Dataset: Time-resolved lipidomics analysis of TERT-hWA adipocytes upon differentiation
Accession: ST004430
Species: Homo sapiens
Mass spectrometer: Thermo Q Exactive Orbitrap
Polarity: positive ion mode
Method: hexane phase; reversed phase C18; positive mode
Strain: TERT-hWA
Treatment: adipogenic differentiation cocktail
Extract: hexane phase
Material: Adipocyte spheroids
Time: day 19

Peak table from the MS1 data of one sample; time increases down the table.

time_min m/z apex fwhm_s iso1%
19.01 443.3348 8.1e4 385 -
19.01 399.3085 7.9e4 331 -
19.01 363.2525 7.6e4 396 -
19.01 684.8041 6.9e4 43 -
19.01 281.1652 6.1e4 404 -
19.01 752.7912 6.1e4 43 -
19.01 470.2460 6.0e4 43 -
19.01 462.1470 5.7e4 24 -
19.06 493.4088 1.1e5 140 -
19.06 750.5603 9.5e4 347 -
19.06 261.2427 6.5e4 447 -
19.06 366.2640 6.4e4 86 -
19.06 272.2587 6.1e4 234 -
19.10 1055.6714 1.9e5 11 70
19.10 884.7708 1.8e5 30 64
19.10 478.3899 1.7e5 269 31
19.10 950.7990 1.5e5 11 -
19.10 859.7573 1.3e5 32 -
19.10 954.8442 1.0e5 11 -
19.10 434.7803 6.5e4 24 -
19.10 308.2069 5.4e4 43 -
19.10 322.2221 5.0e4 19 -
19.15 962.8388 2.4e5 11 58
19.15 987.6821 2.3e5 13 65
19.15 936.6899 1.5e5 11 -
19.15 829.7268 1.5e5 11 -
19.15 838.8383 9.1e4 412 -
19.15 910.7854 8.5e4 11 -
19.15 332.2064 7.0e4 48 -
19.15 646.4588 6.7e4 21 -
19.15 290.2845 6.1e4 565 -
19.15 385.2925 5.7e4 27 -
19.19 554.1766 9.7e4 307 -
19.24 527.4354 1.2e5 382 -
19.24 399.2502 9.2e4 317 -
19.28 925.7880 2.1e5 19 -
19.28 483.4093 1.6e5 1055 -
19.28 1097.6473 1.6e5 24 -
19.28 687.2016 1.1e5 57 -
19.28 344.1048 8.5e4 1262 -
19.28 379.2514 7.0e4 19 -
19.28 251.1275 6.2e4 99 -
19.28 384.3471 6.0e4 35 -
19.32 279.0933 2.8e5 187 -
19.32 825.7735 1.5e5 11 -
19.32 600.4678 1.2e5 78 -
19.32 311.2572 1.0e5 62 -
19.32 255.1954 9.3e4 86 -
19.32 263.0813 7.9e4 32 -
19.32 304.2996 6.7e4 40 -
19.32 267.2320 5.9e4 19 -
19.37 951.6398 2.1e5 21 -
19.37 306.2427 1.1e5 353 -
19.37 368.2652 9.4e4 21 -
19.42 858.7555 2.9e5 54 -
19.42 869.6732 2.0e5 11 -
19.42 890.7765 2.0e5 21 72
19.42 700.6301 1.9e5 19 -
19.42 293.1967 1.6e5 885 -
19.42 577.5197 1.5e5 16 -
19.42 571.4616 1.1e5 877 -
19.46 935.6504 2.1e5 13 -
19.46 593.5997 1.4e5 16 -
19.46 333.2995 1.4e5 62 -
19.46 319.2841 8.0e4 91 -
19.55 931.8517 2.1e5 21 36
19.55 582.5104 1.3e5 56 54
19.55 551.5035 1.3e5 11 -
19.55 920.7021 1.3e5 13 -
19.59 852.7984 2.7e5 16 46
19.59 495.4402 1.8e5 16 -
19.59 273.1389 7.2e4 783 -
19.59 269.1746 6.6e4 38 -
19.64 838.7802 1.5e5 16 -
19.64 916.8300 1.4e5 22 79
19.64 646.4591 7.3e4 37 -
19.64 557.4459 6.9e4 72 -
19.68 869.6881 2.8e5 19 31
19.68 881.6976 8.7e4 24 -
19.68 409.3716 7.7e4 51 -
19.68 433.3316 7.7e4 48 -
19.68 694.8310 6.5e4 32 -
19.68 956.8653 6.2e4 11 -
19.73 943.7162 1.7e5 13 87
19.73 560.4230 9.9e4 43 -
19.73 556.4946 7.5e4 48 -
19.73 400.2968 6.7e4 35 -
19.73 262.1649 5.3e4 35 -
19.77 310.2228 1.3e5 1159 -
19.77 682.8071 9.7e4 43 -
19.77 358.2502 8.4e4 43 -
19.77 651.8677 7.4e4 40 -
19.77 270.9776 5.7e4 29 -
19.77 274.2011 4.8e4 16 -
19.82 770.8507 1.1e5 43 -
19.82 587.5484 8.7e4 27 -
19.86 950.8131 1.6e5 35 -
19.86 824.6809 1.2e5 38 -
19.86 558.8575 1.1e5 40 -
19.86 480.8410 9.8e4 35 -
